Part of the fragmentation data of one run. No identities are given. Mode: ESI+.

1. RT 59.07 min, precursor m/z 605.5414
M, 4 to 15% at m/z 163.1413 / 249.2523 / 266.1880 / 268.2376 / 531.5078 / 532.5997.
S, 15 to 50% at m/z 247.2744 / 267.3122 / 321.3363.
Vs, over 50% at m/z 265.3074.

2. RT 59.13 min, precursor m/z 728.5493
M, 4 to 15% at m/z 95.0844 / 109.0997 / 121.0995 / 294.3114 / 364.2563 / 390.2719.
S, 15 to 50% at m/z 365.3001 / 392.2870.
Vs, over 50% at m/z 337.2692 / 339.2845.

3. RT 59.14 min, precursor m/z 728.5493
M, 4 to 15% at m/z 337.3275 / 338.3824 / 464.0232 / 588.8283.
S, 15 to 50% at m/z 364.3388 / 365.3830 / 366.3806 / 711.6385.
Vs, over 50% at m/z 390.3200 / 392.3589.

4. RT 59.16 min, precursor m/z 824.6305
W, up to 4% at m/z 540.3114 / 626.5033 / 641.5914 / 683.6432 / 737.6266 / 806.7906.
M, 4 to 15% at m/z 186.0042 / 765.5391.
S, 15 to 50% at m/z 185.0720.
Vs, over 50% at m/z 183.9978.

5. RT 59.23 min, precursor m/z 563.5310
M, 4 to 15% at m/z 135.1106 / 137.0210 / 149.1343 / 179.2205 / 225.1040 / 297.2321 / 323.3431.
S, 15 to 50% at m/z 281.3053.
Vs, over 50% at m/z 289.2042 / 307.2549.

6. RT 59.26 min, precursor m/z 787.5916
M, 4 to 15% at m/z 185.1025 / 503.1074 / 639.8677 / 668.9120 / 675.4297.
Vs, over 50% at m/z 184.0206.

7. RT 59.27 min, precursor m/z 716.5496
W, up to 4% at m/z 135.1149 / 265.2488 / 280.2960 / 313.2693 / 367.3159.
M, 4 to 15% at m/z 364.2562.
S, 15 to 50% at m/z 184.0706 / 353.3002 / 378.2715.
Vs, over 50% at m/z 339.2845.

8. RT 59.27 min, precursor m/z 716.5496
M, 4 to 15% at m/z 698.5168.
S, 15 to 50% at m/z 695.4402 / 702.3605.
Vs, over 50% at m/z 378.2566.

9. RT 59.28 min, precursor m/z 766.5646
M, 4 to 15% at m/z 93.0686 / 95.0843 / 119.0840 / 121.0995 / 308.3268 / 378.2712.
S, 15 to 50% at m/z 146.9796 / 280.2958 / 389.2995.
Vs, over 50% at m/z 184.0705.

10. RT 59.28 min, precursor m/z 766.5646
M, 4 to 15% at m/z 184.0529 / 378.2385 / 716.6730.
S, 15 to 50% at m/z 264.2697 / 482.2849 / 501.4850 / 586.7689 / 606.5929 / 744.6652.
Vs, over 50% at m/z 707.6515.

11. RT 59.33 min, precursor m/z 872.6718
S, 15 to 50% at m/z 309.9329 / 464.3674 / 490.4237 / 538.5171 / 563.5271 / 606.3159 / 734.5818 / 854.6683 / 863.4034.
Vs, over 50% at m/z 813.5912.

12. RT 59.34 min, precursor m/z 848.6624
W, up to 4% at m/z 538.5441 / 809.6846.
M, 4 to 15% at m/z 535.4877 / 663.7482 / 665.5803 / 733.1816 / 788.5177 / 789.7526 / 791.8323.
Vs, over 50% at m/z 184.0605.

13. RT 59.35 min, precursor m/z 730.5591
M, 4 to 15% at m/z 337.2695 / 339.2809 / 340.2883 / 341.2915 / 365.2993 / 366.3026 / 367.3058.
S, 15 to 50% at m/z 338.2723 / 589.5466.
Vs, over 50% at m/z 184.0705.

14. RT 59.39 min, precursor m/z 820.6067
W, up to 4% at m/z 508.4699 / 635.7627 / 722.5958 / 762.5449.
M, 4 to 15% at m/z 552.4258 / 637.6626 / 760.5880.
S, 15 to 50% at m/z 679.6223.
Vs, over 50% at m/z 184.0225 / 761.6021.

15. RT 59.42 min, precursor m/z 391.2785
S, 15 to 50% at m/z 133.1731 / 235.2339.
Vs, over 50% at m/z 137.1538 / 161.0744 / 189.1679 / 217.2328 / 229.1741 / 299.2292 / 317.3214 / 327.3380.

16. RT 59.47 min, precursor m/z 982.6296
S, 15 to 50% at m/z 594.7316 / 613.3154 / 764.7102 / 799.5377 / 810.5199 / 859.5153 / 936.8005 / 963.2701.
Vs, over 50% at m/z 923.9139 / 964.8663.

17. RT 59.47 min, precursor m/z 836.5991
W, up to 4% at m/z 265.2492 / 293.2802 / 495.2778.
M, 4 to 15% at m/z 467.2467 / 836.6022.
S, 15 to 50% at m/z 184.0707 / 631.5571 / 777.5294.
Vs, over 50% at m/z 146.9798 / 653.5382.

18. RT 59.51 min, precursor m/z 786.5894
W, up to 4% at m/z 640.9086 / 741.6412 / 750.6342.
M, 4 to 15% at m/z 489.2865 / 504.3911 / 662.6655 / 751.2426.
S, 15 to 50% at m/z 758.9316.
Vs, over 50% at m/z 184.0281.

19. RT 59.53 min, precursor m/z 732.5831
M, 4 to 15% at m/z 587.5895 / 603.7657 / 608.5200 / 610.8368 / 708.1863.
S, 15 to 50% at m/z 478.4204 / 634.5739.
Vs, over 50% at m/z 184.0029 / 609.5480.

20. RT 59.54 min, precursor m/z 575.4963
S, 15 to 50% at m/z 93.0687 / 97.0999 / 107.0841 / 121.0995 / 123.1152 / 135.1149 / 263.2331 / 575.4940.
Vs, over 50% at m/z 95.0844 / 109.0997.

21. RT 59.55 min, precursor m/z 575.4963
S, 15 to 50% at m/z 135.0299 / 237.2466 / 241.0892 / 263.2897 / 339.1497 / 388.1525 / 501.4806.
Vs, over 50% at m/z 265.2295 / 319.2899 / 557.5686.

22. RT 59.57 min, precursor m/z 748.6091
M, 4 to 15% at m/z 186.0918 / 605.6769 / 606.6434.
S, 15 to 50% at m/z 185.0007.
Vs, over 50% at m/z 184.0433 / 607.6528.

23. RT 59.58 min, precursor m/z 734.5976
W, up to 4% at m/z 443.4593 / 448.4502 / 492.5756 / 609.5429.
M, 4 to 15% at m/z 294.2785 / 550.4886 / 589.7178 / 610.7433 / 611.4357.
Vs, over 50% at m/z 184.0077.

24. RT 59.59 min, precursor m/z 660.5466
S, 15 to 50% at m/z 149.1189 / 377.4054 / 585.6247 / 586.5958 / 642.3552 / 654.9645.
Vs, over 50% at m/z 265.2627 / 266.1927 / 321.3516 / 322.3005.

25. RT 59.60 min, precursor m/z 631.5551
S, 15 to 50% at m/z 97.1000 / 111.1154 / 121.0995 / 123.1152 / 135.1149 / 149.1303 / 265.2490.
Vs, over 50% at m/z 95.0844 / 109.0998 / 631.5566.

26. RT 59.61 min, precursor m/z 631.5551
M, 4 to 15% at m/z 149.0533 / 341.2404 / 575.6397.
S, 15 to 50% at m/z 247.1994 / 275.3258 / 321.3068 / 349.2978 / 557.5753.
Vs, over 50% at m/z 265.2139 / 293.2492.

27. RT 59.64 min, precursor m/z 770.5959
M, 4 to 15% at m/z 502.4717 / 503.1919 / 504.3811 / 590.6631 / 710.9337 / 726.5354 / 727.7260 / 765.2416.
S, 15 to 50% at m/z 711.7432.
Vs, over 50% at m/z 184.0311.

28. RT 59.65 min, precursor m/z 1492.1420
W, up to 4% at m/z 744.6622 / 1433.1860.
M, 4 to 15% at m/z 720.6391 / 745.8313 / 747.6595 / 760.7057 / 929.7294.
S, 15 to 50% at m/z 605.6239 / 772.6835.
Vs, over 50% at m/z 746.6593.

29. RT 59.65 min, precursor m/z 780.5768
M, 4 to 15% at m/z 95.0843 / 387.2838 / 575.5358.
S, 15 to 50% at m/z 184.0705 / 293.2788 / 388.2878 / 389.2901 / 391.3154 / 721.5039.
Vs, over 50% at m/z 146.9796.

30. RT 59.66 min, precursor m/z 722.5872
M, 4 to 15% at m/z 239.1584.
S, 15 to 50% at m/z 251.0832 / 576.6653 / 577.6802 / 602.6395 / 690.4551 / 691.4329 / 697.6842.
Vs, over 50% at m/z 184.0493 / 705.6959.

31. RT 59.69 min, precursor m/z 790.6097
W, up to 4% at m/z 406.3913 / 505.4374 / 525.7457 / 747.5947 / 772.6260.
M, 4 to 15% at m/z 186.0219 / 605.6135.
S, 15 to 50% at m/z 185.0641.
Vs, over 50% at m/z 184.0584.

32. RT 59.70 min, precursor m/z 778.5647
M, 4 to 15% at m/z 91.0531 / 93.0687 / 105.0683 / 107.0842 / 119.0841 / 133.0993 / 184.0704.
S, 15 to 50% at m/z 294.3116 / 392.2870.
Vs, over 50% at m/z 387.2841.

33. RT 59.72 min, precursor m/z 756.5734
S, 15 to 50% at m/z 146.9797 / 363.2850 / 364.2879 / 365.2904 / 392.3196 / 393.3209 / 551.5329 / 756.5780.
Vs, over 50% at m/z 184.0707 / 697.5046.

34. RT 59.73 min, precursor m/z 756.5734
M, 4 to 15% at m/z 489.1912 / 489.8417.
S, 15 to 50% at m/z 184.0663 / 530.3085 / 573.5282 / 637.5933.
Vs, over 50% at m/z 615.1221 / 632.9195 / 633.6149 / 697.5574.

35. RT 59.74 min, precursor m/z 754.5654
M, 4 to 15% at m/z 93.0688 / 95.0844 / 109.0998 / 121.0996 / 294.3116 / 364.2562 / 365.3007.
S, 15 to 50% at m/z 391.3154 / 392.2872.
Vs, over 50% at m/z 363.2845.

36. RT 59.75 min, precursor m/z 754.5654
S, 15 to 50% at m/z 363.3898 / 364.3013 / 365.3214 / 391.4501 / 393.2821 / 613.6590 / 696.5077 / 736.8579.
Vs, over 50% at m/z 392.3355 / 737.7463.

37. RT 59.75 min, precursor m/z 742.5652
M, 4 to 15% at m/z 146.9798 / 367.3158 / 390.2722 / 537.5164 / 742.5622.
S, 15 to 50% at m/z 184.0708 / 404.2870 / 683.4891.
Vs, over 50% at m/z 339.2850 / 353.3007.

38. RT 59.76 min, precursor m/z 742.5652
M, 4 to 15% at m/z 390.4223 / 404.1810 / 476.4961 / 489.6952 / 684.5170 / 706.3904 / 730.4216.
S, 15 to 50% at m/z 184.0482 / 739.8563.
Vs, over 50% at m/z 683.5129.

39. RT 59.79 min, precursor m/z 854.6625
W, up to 4% at m/z 532.4890 / 570.2573.
M, 4 to 15% at m/z 184.0717 / 488.7211 / 671.5000 / 794.5791 / 817.9780 / 835.8235 / 837.7069.
Vs, over 50% at m/z 795.6244.

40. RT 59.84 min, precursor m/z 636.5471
M, 4 to 15% at m/z 281.2534 / 563.5411 / 580.5139.
S, 15 to 50% at m/z 184.1342 / 559.6547 / 620.7089 / 627.5657.
Vs, over 50% at m/z 283.2039 / 618.7482 / 619.5723.

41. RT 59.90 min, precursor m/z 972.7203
M, 4 to 15% at m/z 251.2530 / 629.5852 / 632.6240.
S, 15 to 50% at m/z 184.0707 / 250.2490 / 264.2664 / 283.0139 / 630.6026.
Vs, over 50% at m/z 262.2491 / 263.2525.

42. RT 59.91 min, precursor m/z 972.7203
M, 4 to 15% at m/z 631.8953 / 646.6809 / 954.1561.
S, 15 to 50% at m/z 629.6094 / 647.6898 / 809.7881 / 810.7592 / 954.8486.
Vs, over 50% at m/z 630.6614 / 648.7118.

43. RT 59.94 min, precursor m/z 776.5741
M, 4 to 15% at m/z 652.4514 / 678.4399 / 716.0706 / 758.7463 / 765.2864 / 768.1190.
S, 15 to 50% at m/z 414.2890 / 483.1500 / 653.6102.
Vs, over 50% at m/z 733.6793.

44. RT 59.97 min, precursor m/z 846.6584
M, 4 to 15% at m/z 564.4342 / 661.6649 / 663.7388 / 786.6299 / 819.5713.
S, 15 to 50% at m/z 183.9277 / 464.4984 / 803.7563.
Vs, over 50% at m/z 705.6355 / 787.7241.

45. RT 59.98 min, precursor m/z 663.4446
W, up to 4% at m/z 663.4419.
M, 4 to 15% at m/z 439.1967.
S, 15 to 50% at m/z 607.3815.
Vs, over 50% at m/z 495.2588 / 551.3199.

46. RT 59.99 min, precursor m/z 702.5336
W, up to 4% at m/z 97.1000 / 109.0998 / 265.2485 / 311.2535.
M, 4 to 15% at m/z 95.0844 / 121.0995 / 135.1150 / 266.2805.
S, 15 to 50% at m/z 364.2564.
Vs, over 50% at m/z 339.2847.

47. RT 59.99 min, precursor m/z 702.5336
W, up to 4% at m/z 365.0530 / 390.2564 / 392.2710 / 503.2775.
S, 15 to 50% at m/z 339.2781 / 684.5546.
Vs, over 50% at m/z 364.2263.

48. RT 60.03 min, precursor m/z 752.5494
M, 4 to 15% at m/z 565.4349 / 653.7040 / 654.6451 / 692.7374 / 736.4500 / 750.2531.
S, 15 to 50% at m/z 708.4712 / 733.7854.
Vs, over 50% at m/z 627.6360 / 628.6194.

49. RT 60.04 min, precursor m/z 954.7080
W, up to 4% at m/z 97.0274 / 127.0375 / 253.2690 / 266.2810 / 283.2791.
M, 4 to 15% at m/z 265.2689 / 614.6154.
S, 15 to 50% at m/z 252.2656 / 282.2755.
Vs, over 50% at m/z 264.2654.

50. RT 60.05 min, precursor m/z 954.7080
W, up to 4% at m/z 282.2662 / 366.3888 / 613.4177 / 631.7782.
M, 4 to 15% at m/z 600.7574 / 792.7028.
S, 15 to 50% at m/z 264.2440 / 614.6868.
Vs, over 50% at m/z 612.6504 / 630.6654.

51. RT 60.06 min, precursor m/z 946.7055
S, 15 to 50% at m/z 490.2890 / 501.4682.
Vs, over 50% at m/z 492.7307 / 657.4310 / 687.7999 / 784.7263 / 846.7264 / 904.9131 / 928.0720 / 928.9026.

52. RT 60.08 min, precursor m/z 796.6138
W, up to 4% at m/z 736.5668.
M, 4 to 15% at m/z 528.4139.
S, 15 to 50% at m/z 655.6068 / 737.6106.
Vs, over 50% at m/z 183.9741.

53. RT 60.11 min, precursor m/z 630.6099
W, up to 4% at m/z 95.0843 / 121.0994 / 612.5981 / 630.6097.
M, 4 to 15% at m/z 252.2650.
S, 15 to 50% at m/z 282.2749.
Vs, over 50% at m/z 264.2646.

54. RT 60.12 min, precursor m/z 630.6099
W, up to 4% at m/z 341.9399 / 366.3823 / 377.2026 / 378.4210 / 408.4251 / 613.3835.
M, 4 to 15% at m/z 282.2523.
S, 15 to 50% at m/z 600.6389.
Vs, over 50% at m/z 264.1899 / 612.6166.

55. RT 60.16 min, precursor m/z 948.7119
M, 4 to 15% at m/z 492.5395 / 604.7607 / 605.7659 / 606.7292 / 786.8271 / 825.6989 / 888.7871 / 889.8425 / 931.7719.
Vs, over 50% at m/z 930.8627.

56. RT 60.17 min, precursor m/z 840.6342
M, 4 to 15% at m/z 463.3446 / 476.4781 / 523.0773 / 556.4166 / 591.7110 / 753.7767 / 798.6072 / 823.6646.
S, 15 to 50% at m/z 781.6178.
Vs, over 50% at m/z 184.0474.

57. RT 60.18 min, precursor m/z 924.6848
S, 15 to 50% at m/z 367.3406 / 490.5191 / 593.7244 / 604.2134 / 689.5165 / 814.7522 / 837.9375 / 878.9000 / 888.7148.
Vs, over 50% at m/z 906.0327.

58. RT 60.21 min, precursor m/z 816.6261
W, up to 4% at m/z 482.3792 / 505.3396 / 523.3608 / 631.6780 / 693.6329 / 773.5142.
M, 4 to 15% at m/z 186.0114 / 757.6099.
S, 15 to 50% at m/z 184.9739.
Vs, over 50% at m/z 183.9884.

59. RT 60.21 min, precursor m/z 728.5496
M, 4 to 15% at m/z 95.0843 / 109.0998 / 121.0995 / 135.1150 / 292.2956 / 365.3000 / 392.2870.
S, 15 to 50% at m/z 337.2692 / 390.2715.
Vs, over 50% at m/z 339.2845.

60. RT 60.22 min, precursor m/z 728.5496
S, 15 to 50% at m/z 310.2003 / 463.3133 / 630.8095 / 667.6201 / 668.8114 / 670.3771 / 697.8295 / 711.3557.
Vs, over 50% at m/z 684.3885 / 709.6439.

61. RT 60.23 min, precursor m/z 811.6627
W, up to 4% at m/z 410.3113 / 411.4767 / 631.7955.
M, 4 to 15% at m/z 184.0349 / 627.6962 / 648.6151 / 649.6766 / 793.5964.
S, 15 to 50% at m/z 628.6605.
Vs, over 50% at m/z 752.5178.

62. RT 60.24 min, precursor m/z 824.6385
W, up to 4% at m/z 185.9949 / 623.7113 / 684.8298 / 766.7838.
M, 4 to 15% at m/z 641.6191 / 794.6925.
S, 15 to 50% at m/z 185.0852 / 683.6929 / 765.6039.
Vs, over 50% at m/z 183.9917.

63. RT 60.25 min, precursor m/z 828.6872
S, 15 to 50% at m/z 198.0720 / 488.3900 / 645.8715 / 705.9490 / 754.9064 / 785.6294 / 795.9501 / 810.9021.
Vs, over 50% at m/z 184.0528 / 769.5148.

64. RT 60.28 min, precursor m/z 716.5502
W, up to 4% at m/z 95.0844 / 265.2491 / 280.2963 / 364.2564.
M, 4 to 15% at m/z 392.2869.
S, 15 to 50% at m/z 325.2696 / 353.3004 / 378.2717.
Vs, over 50% at m/z 184.0707 / 339.2847.

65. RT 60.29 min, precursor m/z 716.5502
M, 4 to 15% at m/z 364.3377 / 476.3574 / 656.9781 / 697.7207.
S, 15 to 50% at m/z 339.3355 / 392.3144 / 433.3250 / 698.6641.
Vs, over 50% at m/z 184.0576 / 378.3585.

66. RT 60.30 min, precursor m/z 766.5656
M, 4 to 15% at m/z 183.9849 / 643.6612 / 669.5435 / 708.6770.
S, 15 to 50% at m/z 264.3004 / 406.4269 / 586.7799 / 604.7312 / 668.6019.
Vs, over 50% at m/z 707.6229.

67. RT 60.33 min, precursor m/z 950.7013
M, 4 to 15% at m/z 587.6401 / 612.9451 / 846.6229 / 868.4509.
S, 15 to 50% at m/z 768.8477 / 890.7014 / 891.8972 / 933.7140.
Vs, over 50% at m/z 827.6372 / 932.6659.

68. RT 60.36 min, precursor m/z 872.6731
S, 15 to 50% at m/z 310.0967 / 492.5398 / 687.8345 / 731.8185 / 829.6532 / 854.8364.
Vs, over 50% at m/z 184.0632 / 464.4259 / 490.4706 / 813.5483.

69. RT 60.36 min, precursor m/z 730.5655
W, up to 4% at m/z 294.3117 / 341.2910 / 353.3003.
M, 4 to 15% at m/z 340.2881 / 364.2564 / 589.5490.
S, 15 to 50% at m/z 184.0707 / 367.3156 / 392.2870.
Vs, over 50% at m/z 339.2847.

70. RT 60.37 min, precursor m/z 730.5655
M, 4 to 15% at m/z 184.2083 / 310.3313 / 561.7590.
S, 15 to 50% at m/z 474.3572 / 475.5207 / 585.9974 / 712.7616.
Vs, over 50% at m/z 607.5983 / 675.2322 / 711.7672.

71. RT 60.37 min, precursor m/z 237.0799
W, up to 4% at m/z 118.9821 / 152.9872 / 237.0802.
M, 4 to 15% at m/z 134.9769.
Vs, over 50% at m/z 116.9666 / 195.0334.

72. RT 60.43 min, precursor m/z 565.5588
W, up to 4% at m/z 547.5475 / 565.5563.
S, 15 to 50% at m/z 281.2914 / 299.3017 / 309.3222 / 327.3322.
Vs, over 50% at m/z 282.2751 / 310.3059.

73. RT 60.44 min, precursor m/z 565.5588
M, 4 to 15% at m/z 300.3133 / 329.2195 / 505.6797 / 549.8243 / 557.5549.
S, 15 to 50% at m/z 509.4136.
Vs, over 50% at m/z 299.2229 / 310.3693 / 327.4044 / 547.6146.

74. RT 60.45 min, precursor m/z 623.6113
M, 4 to 15% at m/z 339.4124 / 353.4231 / 355.1491 / 357.3667 / 369.3202 / 567.4960 / 568.5640 / 606.5458.
Vs, over 50% at m/z 565.6405 / 605.6319.

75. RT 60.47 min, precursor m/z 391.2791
M, 4 to 15% at m/z 167.0149 / 177.1478 / 261.2501 / 292.2841 / 294.9031 / 299.2284.
S, 15 to 50% at m/z 148.9941 / 279.1573 / 373.3568.
Vs, over 50% at m/z 294.2386.

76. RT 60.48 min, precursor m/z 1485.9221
S, 15 to 50% at m/z 730.6605 / 784.7545 / 857.8398 / 871.8558 / 949.0128.
Vs, over 50% at m/z 615.6826 / 731.7976 / 804.8236 / 1453.2825 / 1468.3854.

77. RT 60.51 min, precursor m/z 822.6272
W, up to 4% at m/z 184.8194 / 510.3920 / 639.6146 / 762.6970.
M, 4 to 15% at m/z 681.6002 / 763.6422.
Vs, over 50% at m/z 183.9834.

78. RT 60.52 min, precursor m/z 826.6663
M, 4 to 15% at m/z 602.7511 / 621.6636 / 643.6411 / 686.2031 / 739.5223 / 810.1581.
S, 15 to 50% at m/z 184.0204 / 184.9842 / 809.0206.
Vs, over 50% at m/z 767.6733.

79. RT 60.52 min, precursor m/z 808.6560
W, up to 4% at m/z 146.9797 / 266.2805 / 616.5942 / 646.6034.
M, 4 to 15% at m/z 282.2751 / 628.5934 / 630.6089.
S, 15 to 50% at m/z 184.0706 / 252.2651.
Vs, over 50% at m/z 264.2647.

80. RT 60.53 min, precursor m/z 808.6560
W, up to 4% at m/z 264.2358 / 382.3530 / 629.3102 / 647.4183 / 790.7440.
M, 4 to 15% at m/z 616.6636 / 630.6393.
S, 15 to 50% at m/z 646.6402.
Vs, over 50% at m/z 628.6572.

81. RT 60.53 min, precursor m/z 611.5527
M, 4 to 15% at m/z 137.1305 / 284.2619 / 285.0059 / 499.2336.
S, 15 to 50% at m/z 97.0999 / 123.1153 / 131.0685 / 283.2587.
Vs, over 50% at m/z 95.0843 / 109.0997.

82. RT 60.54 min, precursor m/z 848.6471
W, up to 4% at m/z 104.1056 / 124.9981.
Vs, over 50% at m/z 184.0705 / 848.6458.

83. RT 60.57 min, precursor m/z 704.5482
W, up to 4% at m/z 95.0843 / 109.0997 / 239.2336 / 340.2879.
M, 4 to 15% at m/z 257.2438 / 294.3115 / 341.3000.
S, 15 to 50% at m/z 184.0706 / 392.2870.
Vs, over 50% at m/z 313.2692.

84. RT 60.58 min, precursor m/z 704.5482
W, up to 4% at m/z 341.3492 / 365.2390 / 366.2263 / 563.5812.
M, 4 to 15% at m/z 183.9982 / 364.2539 / 392.9064.
S, 15 to 50% at m/z 313.2285 / 686.5930.
Vs, over 50% at m/z 392.2653.

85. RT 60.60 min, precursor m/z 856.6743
S, 15 to 50% at m/z 224.0274 / 671.5679 / 673.6382 / 715.7664 / 747.3182 / 815.6635 / 837.7700 / 839.2122.
Vs, over 50% at m/z 184.0364 / 797.7670.

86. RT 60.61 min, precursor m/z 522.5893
W, up to 4% at m/z 184.8384 / 516.8156.
M, 4 to 15% at m/z 210.0752 / 432.4008 / 466.0559.
Vs, over 50% at m/z 184.1048 / 504.5066.

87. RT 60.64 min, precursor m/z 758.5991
W, up to 4% at m/z 379.4153 / 575.6962 / 589.6915 / 660.7493 / 729.2100.
M, 4 to 15% at m/z 494.4836 / 504.3739 / 635.5454.
S, 15 to 50% at m/z 661.5981.
Vs, over 50% at m/z 184.1158.

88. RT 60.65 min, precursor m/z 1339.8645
S, 15 to 50% at m/z 568.4059 / 632.7086 / 701.4281 / 769.7583 / 782.6975 / 790.4855 / 1037.6510 / 1043.7987 / 1177.9421.
Vs, over 50% at m/z 1321.9001.

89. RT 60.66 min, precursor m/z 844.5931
W, up to 4% at m/z 466.4389 / 533.3674 / 785.0012 / 786.5259 / 801.4033.
M, 4 to 15% at m/z 464.3667 / 703.7421 / 721.5643 / 826.8076.
Vs, over 50% at m/z 785.7064.

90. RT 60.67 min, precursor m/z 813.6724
S, 15 to 50% at m/z 185.0928 / 208.0196 / 606.7418 / 628.6492 / 630.6347 / 715.7700 / 726.5718 / 753.5605 / 754.6095.
Vs, over 50% at m/z 184.1451.

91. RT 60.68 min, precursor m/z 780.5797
W, up to 4% at m/z 107.0839 / 119.0839 / 133.0991 / 135.1146.
M, 4 to 15% at m/z 93.0688 / 95.0843 / 121.0996 / 294.3110.
S, 15 to 50% at m/z 392.2870.
Vs, over 50% at m/z 389.2995.

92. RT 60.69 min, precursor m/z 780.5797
W, up to 4% at m/z 390.3018.
S, 15 to 50% at m/z 389.3239 / 762.6309.
Vs, over 50% at m/z 392.3204.

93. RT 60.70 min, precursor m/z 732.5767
W, up to 4% at m/z 339.2849 / 341.2912 / 364.2562 / 365.2592 / 732.5812.
M, 4 to 15% at m/z 340.2879 / 367.3157 / 369.3221.
S, 15 to 50% at m/z 368.3189.
Vs, over 50% at m/z 184.0706.

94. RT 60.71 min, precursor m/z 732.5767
M, 4 to 15% at m/z 339.2783 / 464.2158 / 607.4117 / 609.6205 / 622.0185 / 635.7347 / 643.9810 / 669.7821.
S, 15 to 50% at m/z 713.6893.
Vs, over 50% at m/z 184.0489.

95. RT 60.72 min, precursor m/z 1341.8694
M, 4 to 15% at m/z 810.6058 / 861.6512 / 1279.2737.
S, 15 to 50% at m/z 979.6205 / 1135.6404 / 1139.1204 / 1179.7749 / 1265.0220 / 1282.0704.
Vs, over 50% at m/z 1323.9694.

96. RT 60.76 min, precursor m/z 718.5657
M, 4 to 15% at m/z 445.4638 / 462.5638 / 532.7756 / 535.1329 / 577.6575.
S, 15 to 50% at m/z 265.1899 / 675.7306 / 700.9177.
Vs, over 50% at m/z 184.1223 / 660.3761.

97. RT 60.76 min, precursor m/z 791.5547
W, up to 4% at m/z 124.9978 / 187.0784 / 606.5380.
S, 15 to 50% at m/z 185.0741 / 186.0746.
Vs, over 50% at m/z 184.0704.

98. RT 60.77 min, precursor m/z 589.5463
S, 15 to 50% at m/z 93.0687 / 97.0637 / 97.1000 / 107.0843 / 135.1149 / 307.2949.
Vs, over 50% at m/z 95.0844 / 109.0999 / 121.0996 / 279.2646.

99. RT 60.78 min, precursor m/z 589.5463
S, 15 to 50% at m/z 238.2736 / 356.3764 / 427.4770 / 494.4567 / 515.7437 / 571.7461.
Vs, over 50% at m/z 265.3307 / 279.3232 / 307.3728 / 572.5766.

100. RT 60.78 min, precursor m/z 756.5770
W, up to 4% at m/z 292.2956.
M, 4 to 15% at m/z 184.0706 / 339.2845 / 363.2843 / 364.2879 / 365.2909 / 615.5623 / 697.5048.
S, 15 to 50% at m/z 390.2716.
Vs, over 50% at m/z 367.3155.

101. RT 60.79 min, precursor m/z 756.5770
M, 4 to 15% at m/z 593.0159.
S, 15 to 50% at m/z 414.3552 / 510.3553 / 573.6669 / 633.5207 / 711.6725 / 737.9047.
Vs, over 50% at m/z 696.6584 / 697.5245 / 712.7216.

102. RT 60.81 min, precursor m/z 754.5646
M, 4 to 15% at m/z 95.0843 / 120.9644 / 121.0995 / 271.2383 / 391.3150 / 710.5068.
S, 15 to 50% at m/z 164.0060 / 294.3113 / 392.2868.
Vs, over 50% at m/z 363.2842.

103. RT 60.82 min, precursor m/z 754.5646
W, up to 4% at m/z 709.6030.
M, 4 to 15% at m/z 364.2827 / 391.4384 / 393.2881 / 613.6216 / 711.5848.
S, 15 to 50% at m/z 363.3135 / 710.5968 / 736.6251.
Vs, over 50% at m/z 392.3288.

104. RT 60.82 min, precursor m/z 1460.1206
W, up to 4% at m/z 731.4940.
M, 4 to 15% at m/z 339.2394 / 367.3141 / 712.6290.
S, 15 to 50% at m/z 364.3201 / 392.2825 / 589.6143 / 952.8174 / 980.7968.
Vs, over 50% at m/z 730.5741.

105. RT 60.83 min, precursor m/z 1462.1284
M, 4 to 15% at m/z 365.4083 / 393.3971.
S, 15 to 50% at m/z 364.2987 / 392.3775 / 590.6744 / 591.7540 / 983.1162.
Vs, over 50% at m/z 730.6465 / 731.6119 / 732.7190.

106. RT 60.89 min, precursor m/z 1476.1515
M, 4 to 15% at m/z 392.4113 / 603.6041 / 759.0126 / 772.6938 / 1104.0337 / 1414.3492.
S, 15 to 50% at m/z 605.0071.
Vs, over 50% at m/z 605.6747 / 730.7217 / 746.6129.

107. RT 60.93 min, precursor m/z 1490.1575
M, 4 to 15% at m/z 720.5927 / 732.6659.
S, 15 to 50% at m/z 619.6067 / 744.6840 / 758.7028 / 1431.2668.
Vs, over 50% at m/z 718.6263 / 746.5660 / 760.6835 / 772.6646.

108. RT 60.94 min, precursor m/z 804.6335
W, up to 4% at m/z 91.0532 / 124.9981 / 131.0838 / 761.5304.
M, 4 to 15% at m/z 186.0747 / 322.3421 / 420.3179.
S, 15 to 50% at m/z 185.0742 / 385.2681.
Vs, over 50% at m/z 184.0705.

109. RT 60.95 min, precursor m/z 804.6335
M, 4 to 15% at m/z 186.0807 / 522.5017 / 624.8691 / 772.9091.
S, 15 to 50% at m/z 184.1123 / 184.9875 / 385.3396 / 761.6218 / 786.6301.
Vs, over 50% at m/z 420.4044.

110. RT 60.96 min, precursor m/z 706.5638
W, up to 4% at m/z 95.0844 / 124.9982 / 282.2752 / 393.2901 / 394.2927.
M, 4 to 15% at m/z 315.2759 / 565.5473.
S, 15 to 50% at m/z 313.2693 / 314.2728.
Vs, over 50% at m/z 184.0706.

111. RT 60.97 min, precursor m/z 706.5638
M, 4 to 15% at m/z 343.1253 / 692.3774.
S, 15 to 50% at m/z 394.2717 / 565.6037 / 583.7024.
Vs, over 50% at m/z 184.1084.

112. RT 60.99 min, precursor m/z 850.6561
W, up to 4% at m/z 566.4354 / 602.4735 / 837.4335.
M, 4 to 15% at m/z 185.0122 / 340.2374 / 571.5840 / 813.8452.
S, 15 to 50% at m/z 667.5553 / 791.6232.
Vs, over 50% at m/z 184.0070.

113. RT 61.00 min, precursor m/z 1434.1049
M, 4 to 15% at m/z 364.2696 / 712.7793 / 732.1958 / 955.0101 / 1417.0652.
S, 15 to 50% at m/z 392.3599 / 589.5813 / 704.6606 / 980.9937.
Vs, over 50% at m/z 730.7383.

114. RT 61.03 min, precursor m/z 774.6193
W, up to 4% at m/z 504.4121 / 505.5066 / 506.3780 / 533.4249 / 534.5140 / 731.6550.
M, 4 to 15% at m/z 186.0475 / 774.6125.
S, 15 to 50% at m/z 185.0158.
Vs, over 50% at m/z 184.0373.

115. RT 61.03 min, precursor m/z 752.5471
M, 4 to 15% at m/z 95.0844 / 121.0996.
S, 15 to 50% at m/z 307.2953 / 361.2691 / 441.2317 / 589.5471 / 611.5291.
Vs, over 50% at m/z 120.9646 / 164.0061 / 709.5048.

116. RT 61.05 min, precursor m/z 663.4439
W, up to 4% at m/z 309.3509 / 322.3413 / 323.2554 / 353.7156 / 552.2060 / 608.4005 / 644.8246 / 645.5876.
M, 4 to 15% at m/z 551.3892.
Vs, over 50% at m/z 607.3785.

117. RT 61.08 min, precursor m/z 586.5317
S, 15 to 50% at m/z 264.2629 / 292.2705 / 347.3456 / 545.5991.
Vs, over 50% at m/z 476.6759 / 480.3481 / 544.6118 / 551.5204 / 568.4644 / 574.2913.

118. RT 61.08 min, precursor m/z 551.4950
M, 4 to 15% at m/z 97.1000 / 111.1155 / 137.1306 / 151.1461 / 221.2232.
S, 15 to 50% at m/z 95.0844 / 109.0999 / 123.1153 / 239.2336.
Vs, over 50% at m/z 551.4955.

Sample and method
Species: Homo sapiens
Acquired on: LTQ Orbitrap Velos
Study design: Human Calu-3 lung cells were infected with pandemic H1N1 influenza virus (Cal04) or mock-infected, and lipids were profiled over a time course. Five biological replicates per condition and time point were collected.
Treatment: pandemic H1N1 influenza virus (Cal04)
Time: 0 h
Extract: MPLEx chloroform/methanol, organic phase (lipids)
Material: cultured lung cells, lipid extract
Strain: Calu-3
Method: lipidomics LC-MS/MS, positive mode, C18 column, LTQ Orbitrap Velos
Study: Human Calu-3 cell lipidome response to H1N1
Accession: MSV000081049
